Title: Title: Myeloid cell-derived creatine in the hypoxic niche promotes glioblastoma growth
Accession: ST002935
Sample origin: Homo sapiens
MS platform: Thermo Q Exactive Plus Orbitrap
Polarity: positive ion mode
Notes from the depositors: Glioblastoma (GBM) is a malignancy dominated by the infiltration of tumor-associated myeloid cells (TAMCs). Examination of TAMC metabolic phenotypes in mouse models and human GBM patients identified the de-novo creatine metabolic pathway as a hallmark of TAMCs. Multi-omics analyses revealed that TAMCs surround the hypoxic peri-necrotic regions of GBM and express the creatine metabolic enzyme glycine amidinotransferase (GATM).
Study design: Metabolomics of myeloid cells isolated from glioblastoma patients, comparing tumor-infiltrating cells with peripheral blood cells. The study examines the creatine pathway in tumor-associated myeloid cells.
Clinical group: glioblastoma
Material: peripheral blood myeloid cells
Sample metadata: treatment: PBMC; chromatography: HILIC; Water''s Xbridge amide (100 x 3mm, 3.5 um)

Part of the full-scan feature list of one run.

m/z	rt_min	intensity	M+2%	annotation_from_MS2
257.2336	11.69	1.2e6	-
158.1651	11.69	9.5e5	-
434.3124	11.69	9.2e5	3
136.0618	11.69	9.0e5	-	C5H6N5+
123.0552	11.69	7.0e5	-	C6H7N2O+
188.1757	11.69	6.9e5	-
158.1539	11.69	6.7e5	-
129.1386	11.69	4.8e5	-
222.0550	11.69	4.6e5	-
241.0495	11.69	4.6e5	-
129.1022	11.69	4.2e5	-
64.0160	11.79	4.5e6	-
355.0112	11.79	1.9e6	56
359.0068	11.83	7.0e5	4
376.9932	11.83	4.5e5	-
346.0201	11.83	4.5e5	-
664.1158	11.83	4.4e5	-
146.1651	11.86	4.1e6	-	spermidine, C7H19N3 [M+H]+
123.0552	11.86	1.1e6	-	C6H7N2O+
104.9923	11.86	6.0e5	-
116.0706	12.03	1.3e6	-	C5H10NO2+
95.0603	12.06	6.1e5	-
83.0603	12.09	8.4e6	-
81.0447	12.13	2.7e6	-
95.0603	12.19	5.7e5	-
114.0662	12.33	1.4e6	-
624.9746	12.33	1.2e6	6
293.0979	12.36	5.6e7	2	EDTA, C10H16N2O8 [M+H]+
429.0216	12.36	1.4e7	3
526.9989	12.36	5.3e6	4
857.0345	12.36	5.0e5	-
548.9810	12.36	4.5e5	-
331.0447	12.39	1.9e7	2
391.0659	12.39	1.3e7	2
372.0712	12.39	8.2e6	2
315.0798	12.39	4.4e6	2
661.0818	12.39	1.6e6	7
451.0036	12.39	9.6e5	-
759.0576	12.39	7.5e5	-
353.0264	12.39	7.3e5	-
